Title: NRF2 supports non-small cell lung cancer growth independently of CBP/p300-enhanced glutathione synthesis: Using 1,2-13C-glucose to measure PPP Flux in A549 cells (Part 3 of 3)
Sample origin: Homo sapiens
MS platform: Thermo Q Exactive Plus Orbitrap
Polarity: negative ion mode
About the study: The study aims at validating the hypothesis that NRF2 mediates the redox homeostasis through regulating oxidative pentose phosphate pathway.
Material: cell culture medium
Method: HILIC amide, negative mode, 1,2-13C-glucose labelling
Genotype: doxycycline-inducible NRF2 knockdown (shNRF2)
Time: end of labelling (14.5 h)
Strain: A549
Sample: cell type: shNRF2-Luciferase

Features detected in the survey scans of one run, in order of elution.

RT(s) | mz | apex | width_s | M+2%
7 | 99.925 | 9.3e4 | 2 | -
8 | 92.024 | 1.7e6 | 1 | -
8 | 117.019 | 1.3e6 | 1 | -
8 | 143.035 | 5.0e5 | 1 | -
8 | 157.051 | 4.3e5 | 1 | -
8 | 134.035 | 3.2e5 | 1 | -
8 | 115.920 | 2.7e5 | 1 | -
8 | 108.019 | 2.6e5 | 1 | -
8 | 156.030 | 2.3e5 | 1 | -
8 | 154.027 | 1.7e5 | 1 | -
8 | 169.051 | 1.4e5 | 1 | -
8 | 123.019 | 9.2e4 | 1 | -
8 | 114.935 | 1.2e6 | 1 | -
8 | 85.998 | 9.3e5 | 1 | -
8 | 158.938 | 7.5e5 | 2 | -
8 | 123.901 | 6.8e5 | 1 | -
8 | 98.023 | 5.3e5 | 8 | -
8 | 116.933 | 5.3e5 | 1 | -
8 | 339.904 | 3.2e5 | 3 | -
8 | 146.907 | 2.9e5 | 1 | -
8 | 112.998 | 1.6e5 | 2 | -
8 | 147.945 | 1.5e5 | 1 | -
8 | 137.023 | 1.5e5 | 1 | -
8 | 112.039 | 1.5e5 | 6 | -
8 | 135.044 | 1.2e5 | 1 | -
8 | 110.023 | 1.1e5 | 6 | -
8 | 148.906 | 1.0e5 | 2 | -
8 | 128.009 | 9.2e4 | 3 | -
8 | 127.896 | 8.9e4 | 1 | -
8 | 139.014 | 8.8e4 | 1 | -
8 | 159.938 | 8.3e4 | 3 | -
8 | 138.019 | 8.1e4 | 3 | -
8 | 136.025 | 8.0e4 | 1 | -
9 | 337.906 | 6.9e5 | 4 | -
9 | 232.975 | 5.7e5 | 2 | -
9 | 119.016 | 5.6e5 | 1 | -
9 | 132.867 | 3.0e5 | 3 | -
9 | 75.007 | 2.0e5 | 2 | -
9 | 178.843 | 1.7e5 | 4 | -
9 | 134.864 | 1.5e5 | 2 | -
9 | 112.014 | 1.5e5 | 3 | -
9 | 268.942 | 1.5e5 | 2 | -
9 | 213.055 | 1.5e5 | 1 | -
9 | 137.009 | 9.8e4 | 3 | -
9 | 180.839 | 9.7e4 | 9 | -
9 | 305.082 | 9.7e4 | 1 | -
9 | 72.992 | 9.4e4 | 2 | -
9 | 166.014 | 8.6e4 | 5 | -
9 | 91.029 | 1.1e6 | 2 | -
9 | 109.039 | 1.1e6 | 1 | -
9 | 124.050 | 5.7e5 | 1 | -
9 | 120.056 | 4.9e5 | 1 | -
9 | 97.039 | 4.0e5 | 1 | -
9 | 171.066 | 3.6e5 | 1 | -
9 | 68.013 | 3.6e5 | 1 | -
9 | 136.051 | 3.4e5 | 2 | -
9 | 159.066 | 3.3e5 | 1 | -
9 | 110.035 | 2.6e5 | 1 | -
9 | 82.029 | 2.3e5 | 1 | -
9 | 95.024 | 2.2e5 | 2 | -
9 | 66.008 | 2.1e5 | 1 | -
9 | 82.040 | 1.8e5 | 1 | -
9 | 65.997 | 1.4e5 | 2 | -
9 | 173.082 | 1.2e5 | 1 | -
9 | 121.040 | 9.0e4 | 3 | -
9 | 183.066 | 8.8e4 | 2 | -
9 | 185.082 | 7.5e4 | 1 | -
9 | 133.040 | 7.1e4 | 2 | -
9 | 65.013 | 7.5e5 | 2 | -
9 | 135.970 | 4.6e5 | 1 | -
9 | 101.060 | 4.4e5 | 2 | -
9 | 176.842 | 1.8e5 | 7 | -
9 | 346.872 | 1.8e5 | 6 | -
9 | 249.096 | 9.4e4 | 2 | -
9 | 248.848 | 2.8e5 | 3 | -
9 | 169.877 | 2.2e5 | 3 | -
9 | 135.019 | 2.0e5 | 9 | -
9 | 560.876 | 1.9e5 | 8 | -
9 | 370.916 | 1.4e5 | 5 | -
9 | 139.998 | 1.4e5 | 4 | -
9 | 348.870 | 1.3e5 | 4 | -
9 | 562.874 | 8.7e4 | 7 | -
10 | 187.860 | 1.1e5 | 3 | -
10 | 135.970 | 5.2e5 | 2 | -
11 | 115.075 | 5.2e5 | 3 | -
11 | 112.984 | 3.0e5 | 4 | -
11 | 87.044 | 6.1e5 | 5 | -
11 | 249.100 | 2.9e5 | 4 | -
11 | 248.994 | 7.9e4 | 5 | -
12 | 119.016 | 5.6e5 | 2 | -
12 | 135.970 | 5.3e5 | 2 | -
12 | 106.040 | 7.4e5 | 1 | -
12 | 158.911 | 1.5e6 | 8 | -
12 | 69.008 | 1.2e6 | 4 | -
12 | 101.060 | 6.6e5 | 5 | -
12 | 72.008 | 2.2e5 | 13 | -
13 | 248.846 | 3.0e5 | 4 | -
15 | 145.051 | 1.5e5 | 2 | -
15 | 124.050 | 1.5e5 | 2 | -
15 | 130.040 | 1.1e5 | 2 | -
15 | 136.050 | 8.2e4 | 2 | -
15 | 107.043 | 1.5e5 | 2 | -
16 | 135.970 | 5.1e5 | 3 | -
16 | 83.024 | 7.6e5 | 1 | -
16 | 109.039 | 7.2e5 | 1 | -
16 | 119.016 | 6.1e5 | 3 | -
16 | 107.035 | 5.7e5 | 1 | -
16 | 145.051 | 4.0e5 | 1 | -
16 | 132.056 | 3.6e5 | 1 | -
16 | 118.040 | 2.8e5 | 1 | -
16 | 120.055 | 2.8e5 | 1 | -
16 | 130.040 | 2.6e5 | 1 | -
16 | 92.024 | 2.6e5 | 1 | -
16 | 133.051 | 2.5e5 | 1 | -
16 | 68.013 | 2.2e5 | 1 | -
16 | 157.051 | 2.1e5 | 1 | -
16 | 159.066 | 2.1e5 | 1 | -
16 | 121.051 | 2.1e5 | 1 | -
16 | 131.035 | 2.1e5 | 2 | -
16 | 186.078 | 1.9e5 | 1 | -
16 | 171.066 | 1.9e5 | 1 | -
16 | 136.051 | 1.8e5 | 1 | -
16 | 110.035 | 1.8e5 | 1 | -
16 | 105.045 | 1.7e5 | 1 | -
16 | 163.062 | 1.6e5 | 1 | -
16 | 147.067 | 1.6e5 | 2 | -
16 | 148.050 | 1.6e5 | 1 | -
16 | 116.024 | 1.5e5 | 1 | -
16 | 134.071 | 1.2e5 | 2 | -
16 | 134.035 | 1.1e5 | 1 | -
16 | 144.056 | 1.1e5 | 2 | -
16 | 138.066 | 1.0e5 | 2 | -
16 | 150.066 | 9.8e4 | 1 | -
16 | 149.046 | 9.7e4 | 1 | -
16 | 198.078 | 9.5e4 | 1 | -
16 | 122.035 | 9.4e4 | 1 | -
16 | 96.055 | 9.0e4 | 2 | -
16 | 172.062 | 8.6e4 | 1 | -
16 | 177.077 | 8.1e4 | 2 | -
17 | 69.008 | 1.1e6 | 3 | -
17 | 119.034 | 7.6e5 | 7 | -
17 | 249.100 | 2.8e5 | 6 | -
17 | 130.991 | 4.8e5 | 4 | -
17 | 169.876 | 1.3e5 | 1 | -
18 | 106.040 | 1.3e6 | 1 | -
18 | 129.091 | 4.2e5 | 11 | -
19 | 248.846 | 2.9e5 | 5 | -
19 | 119.034 | 8.3e5 | 2 | -
19 | 107.035 | 2.0e5 | 4 | -
19 | 145.051 | 1.0e5 | 2 | -
20 | 133.051 | 9.9e4 | 2 | -
20 | 116.024 | 7.5e4 | 3 | -
21 | 129.091 | 5.2e5 | 1 | -
21 | 132.056 | 1.4e5 | 2 | -
21 | 145.051 | 1.4e5 | 1 | -
21 | 120.056 | 1.3e5 | 1 | -
21 | 163.062 | 9.1e4 | 2 | -
21 | 118.040 | 8.3e4 | 1 | -
21 | 91.029 | 7.7e5 | 3 | -
21 | 101.060 | 7.5e5 | 25 | -
21 | 99.019 | 1.2e5 | 15 | -
21 | 126.904 | 1.2e5 | 3 | -
21 | 114.018 | 8.8e4 | 16 | -
21 | 87.044 | 5.5e5 | 26 | -
21 | 117.927 | 5.3e5 | 1 | -
21 | 85.003 | 3.0e5 | 22 | -
21 | 116.971 | 9.2e4 | 4 | -
21 | 113.034 | 7.9e4 | 17 | -
22 | 73.028 | 8.0e5 | 95 | -
22 | 249.099 | 4.6e5 | 5 | -
22 | 125.899 | 9.4e4 | 2 | -
22 | 259.936 | 8.5e4 | 4 | -
22 | 134.046 | 2.1e5 | 19 | -
22 | 71.013 | 1.5e5 | 9 | -
22 | 248.998 | 9.5e4 | 3 | -
22 | 248.944 | 8.0e4 | 2 | -
22 | 145.086 | 7.5e4 | 10 | -
22 | 91.029 | 8.7e5 | 31 | -
22 | 129.091 | 6.7e5 | 2 | -
22 | 257.939 | 1.6e5 | 8 | -
22 | 136.990 | 1.4e5 | 7 | -
22 | 302.055 | 1.3e5 | 31 | -
22 | 153.030 | 1.1e5 | 21 | -
22 | 157.993 | 7.9e4 | 2 | -
23 | 69.008 | 1.4e6 | 11 | -
23 | 135.970 | 1.0e6 | 6 | -
23 | 130.991 | 1.0e6 | 3 | -
23 | 115.075 | 8.3e5 | 23 | -
23 | 96.008 | 1.8e5 | 25 | -
23 | 86.023 | 1.8e5 | 28 | -
23 | 82.028 | 1.6e5 | 10 | -
23 | 99.044 | 8.2e4 | 10 | -
23 | 144.040 | 7.8e4 | 8 | -
23 | 139.998 | 7.8e4 | 9 | -
23 | 119.016 | 1.1e6 | 2 | -
23 | 140.985 | 3.3e5 | 30 | -
23 | 171.873 | 1.1e5 | 6 | -
23 | 127.000 | 8.9e5 | 5 | -
23 | 172.957 | 8.3e5 | 37 | -
23 | 101.023 | 1.5e5 | 21 | -
23 | 348.042 | 9.5e4 | 5 | -
24 | 328.071 | 1.3e5 | 21 | -
24 | 143.990 | 1.2e5 | 29 | -
24 | 72.992 | 8.5e4 | 6 | -
24 | 158.988 | 7.9e4 | 35 | -
24 | 248.846 | 5.1e5 | 6 | -
24 | 167.877 | 3.1e5 | 59 | -
24 | 68.013 | 1.8e5 | 15 | -
24 | 146.907 | 1.5e5 | 4 | -
24 | 61.971 | 1.4e5 | 5 | -
24 | 606.851 | 9.2e4 | 2 | -
24 | 137.035 | 8.5e4 | 5 | -
24 | 94.029 | 7.6e4 | 6 | -
24 | 235.953 | 9.1e5 | 31 | -
24 | 136.891 | 1.5e5 | 14 | -
24 | 159.938 | 1.1e5 | 29 | -
24 | 128.009 | 7.3e4 | 7 | -
25 | 119.034 | 1.7e6 | 6 | -
25 | 119.016 | 1.0e6 | 1 | -
25 | 197.092 | 1.1e5 | 6 | -
25 | 299.006 | 7.5e4 | 6 | -
25 | 143.107 | 5.2e5 | 32 | -
25 | 196.994 | 2.4e5 | 29 | -
25 | 128.034 | 1.1e5 | 15 | -
25 | 354.086 | 1.1e5 | 22 | -
25 | 89.023 | 1.1e5 | 7 | -
25 | 249.005 | 7.9e4 | 6 | -
26 | 248.948 | 8.1e4 | 9 | -
26 | 87.019 | 7.9e4 | 11 | -
26 | 313.931 | 2.9e5 | 29 | -
26 | 217.011 | 1.3e5 | 11 | -
26 | 331.032 | 8.1e4 | 6 | -
26 | 112.998 | 7.3e4 | 12 | -
27 | 119.016 | 1.1e6 | 2 | -
27 | 129.018 | 8.6e4 | 6 | -
27 | 249.002 | 8.6e4 | 6 | -
27 | 135.970 | 1.1e6 | 4 | -
27 | 130.991 | 1.0e6 | 4 | -
27 | 249.100 | 5.0e5 | 5 | -
27 | 60.031 | 1.4e5 | 5 | -
27 | 60.014 | 1.1e5 | 2 | -
28 | 187.046 | 1.2e5 | 15 | -
28 | 116.971 | 1.1e5 | 5 | -
28 | 119.016 | 1.0e6 | 2 | -
28 | 278.000 | 2.1e5 | 31 | -
29 | 236.953 | 3.2e5 | 31 | -
29 | 146.907 | 1.2e5 | 4 | -
29 | 113.060 | 9.5e4 | 14 | -
29 | 250.981 | 7.4e4 | 6 | -
29 | 248.846 | 5.2e5 | 4 | -
29 | 269.212 | 8.5e4 | 23 | -
29 | 248.944 | 7.6e4 | 2 | -
29 | 117.927 | 6.3e5 | 13 | -
30 | 195.905 | 2.4e5 | 31 | -
30 | 272.883 | 2.4e5 | 29 | -
30 | 248.952 | 1.7e5 | 30 | -
30 | 125.042 | 1.4e5 | 36 | -
30 | 169.122 | 1.3e5 | 9 | -
30 | 127.075 | 1.1e5 | 26 | -
30 | 327.087 | 1.1e5 | 7 | -
30 | 157.005 | 8.5e4 | 13 | -
30 | 119.034 | 1.7e6 | 4 | -
30 | 130.991 | 9.6e5 | 2 | -
30 | 141.091 | 1.1e5 | 34 | -
30 | 180.041 | 7.5e4 | 6 | -
30 | 137.985 | 7.4e4 | 12 | -
31 | 116.024 | 1.3e5 | 13 | -
31 | 248.948 | 7.6e4 | 2 | -
32 | 174.954 | 8.5e4 | 3 | -
32 | 127.039 | 7.4e4 | 26 | -
32 | 135.970 | 1.1e6 | 5 | -
32 | 142.019 | 3.2e5 | 55 | -
32 | 154.946 | 1.5e5 | 32 | -
32 | 209.934 | 9.2e4 | 3 | -
32 | 294.982 | 7.9e4 | 16 | -
32 | 119.034 | 1.6e6 | 3 | -
32 | 99.924 | 1.0e5 | 17 | -
33 | 119.016 | 1.2e6 | 1 | -
33 | 281.983 | 1.0e5 | 5 | -
33 | 314.930 | 9.6e4 | 12 | -
33 | 105.988 | 8.5e4 | 7 | -
33 | 95.980 | 7.7e4 | 5 | -
33 | 159.102 | 7.5e4 | 21 | -
33 | 144.110 | 7.3e4 | 2 | -
34 | 129.091 | 5.7e5 | 3 | -
34 | 119.016 | 1.0e6 | 2 | -
34 | 249.099 | 5.2e5 | 7 | -
34 | 62.003 | 1.4e5 | 7 | -
34 | 61.989 | 7.2e4 | 2 | -
34 | 323.961 | 7.2e4 | 3 | -
34 | 116.971 | 1.2e5 | 14 | -
34 | 237.950 | 8.8e4 | 5 | -
34 | 143.020 | 8.3e4 | 11 | -
35 | 130.991 | 9.7e5 | 4 | -
35 | 95.951 | 8.1e4 | 15 | -
35 | 194.905 | 1.3e6 | 31 | -
35 | 248.998 | 1.1e5 | 16 | -
35 | 196.903 | 7.7e4 | 8 | -
35 | 159.065 | 7.7e4 | 19 | -
35 | 314.995 | 1.0e5 | 5 | -
36 | 135.970 | 1.1e6 | 3 | -
36 | 248.846 | 5.3e5 | 7 | -
36 | 148.969 | 1.2e5 | 17 | -
36 | 119.034 | 1.5e6 | 2 | -
36 | 112.984 | 6.4e5 | 16 | -
36 | 248.994 | 1.5e5 | 29 | -
36 | 60.001 | 1.5e5 | 6 | -
37 | 210.931 | 2.3e5 | 31 | -
37 | 173.003 | 1.6e5 | 16 | -
37 | 217.011 | 1.2e5 | 7 | -
37 | 249.002 | 1.0e5 | 2 | -
37 | 248.948 | 9.4e4 | 2 | -
38 | 460.104 | 1.1e5 | 3 | -
38 | 397.108 | 7.7e4 | 3 | -
38 | 249.099 | 5.4e5 | 7 | -
38 | 132.922 | 1.2e5 | 11 | -
38 | 129.091 | 5.3e5 | 3 | -
38 | 114.933 | 2.9e5 | 33 | -
38 | 162.939 | 1.1e5 | 18 | -
39 | 119.034 | 1.7e6 | 3 | -
39 | 135.970 | 1.1e6 | 2 | -
39 | 119.016 | 9.9e5 | 2 | -
39 | 604.851 | 8.2e4 | 7 | -
39 | 305.082 | 4.9e5 | 3 | -
39 | 197.060 | 1.0e5 | 2 | -
39 | 232.979 | 1.3e5 | 30 | -
39 | 249.005 | 8.0e4 | 4 | -
39 | 211.170 | 7.8e4 | 15 | -
39 | 119.034 | 1.6e6 | 6 | -
39 | 173.957 | 9.0e4 | 9 | -
39 | 142.040 | 7.6e4 | 7 | -
40 | 138.019 | 1.5e5 | 3 | -
40 | 298.060 | 1.0e5 | 11 | -
40 | 95.980 | 9.4e4 | 3 | -
40 | 63.991 | 1.2e5 | 27 | -
40 | 121.943 | 1.1e5 | 15 | -
40 | 144.040 | 8.2e4 | 6 | -
41 | 248.850 | 2.8e5 | 2 | -
41 | 135.044 | 9.4e4 | 3 | -
41 | 249.013 | 7.3e4 | 3 | -
41 | 119.946 | 2.9e5 | 29 | -
41 | 60.019 | 2.0e5 | 2 | -
41 | 66.008 | 9.7e4 | 5 | -
42 | 119.016 | 1.1e6 | 4 | -
42 | 130.991 | 1.0e6 | 4 | -
42 | 117.927 | 5.3e5 | 2 | -
42 | 213.055 | 5.0e5 | 3 | -
42 | 129.990 | 1.0e5 | 30 | -
42 | 248.948 | 1.0e5 | 8 | -
43 | 112.984 | 5.7e5 | 5 | -
43 | 248.845 | 5.0e5 | 7 | -
43 | 116.971 | 1.2e5 | 5 | -
43 | 127.000 | 9.6e5 | 7 | -
43 | 208.934 | 6.0e5 | 32 | -
43 | 129.091 | 5.4e5 | 7 | -
43 | 106.040 | 1.5e5 | 10 | -
43 | 256.961 | 9.2e4 | 30 | -
44 | 135.970 | 1.1e6 | 4 | -
44 | 119.016 | 1.0e6 | 2 | -
44 | 130.991 | 9.6e5 | 2 | -
44 | 153.030 | 1.0e5 | 9 | -
44 | 398.124 | 9.2e4 | 2 | -
44 | 249.100 | 5.1e5 | 5 | -
44 | 287.984 | 7.7e4 | 16 | -
45 | 137.035 | 8.5e4 | 5 | -
46 | 166.022 | 1.3e5 | 8 | -
46 | 232.925 | 1.9e5 | 34 | -
47 | 130.991 | 8.9e5 | 12 | -
47 | 143.070 | 1.8e5 | 31 | -
47 | 248.846 | 4.7e5 | 5 | -
47 | 100.003 | 9.4e4 | 8 | -
47 | 120.015 | 7.6e4 | 11 | -
47 | 286.912 | 1.3e5 | 29 | -
48 | 141.923 | 8.1e4 | 5 | -
48 | 99.924 | 9.3e4 | 14 | -
49 | 273.127 | 5.1e5 | 3 | -
49 | 135.970 | 1.1e6 | 4 | -
49 | 105.959 | 5.7e5 | 2 | -
49 | 122.024 | 4.7e5 | 2 | -
49 | 62.003 | 1.0e5 | 2 | -
49 | 61.020 | 9.9e4 | 2 | -
49 | 349.242 | 8.3e4 | 3 | -
49 | 127.000 | 9.6e5 | 3 | -
49 | 98.948 | 3.3e5 | 3 | -
49 | 473.283 | 2.7e5 | 3 | -
49 | 421.226 | 1.5e5 | 2 | -
49 | 82.040 | 1.2e5 | 29 | -
49 | 307.195 | 1.2e5 | 3 | -
49 | 192.911 | 9.3e4 | 5 | -
49 | 100.945 | 7.7e4 | 3 | -
49 | 321.210 | 3.9e5 | 3 | -
49 | 294.183 | 3.7e5 | 3 | -
49 | 572.432 | 7.7e4 | 2 | -
50 | 279.164 | 2.0e5 | 3 | -
50 | 350.125 | 1.9e5 | 3 | -
50 | 295.175 | 1.2e5 | 3 | -
50 | 486.286 | 7.6e5 | 3 | -
50 | 309.174 | 2.7e5 | 3 | -
50 | 337.206 | 1.2e5 | 2 | -
50 | 439.113 | 1.1e5 | 3 | -
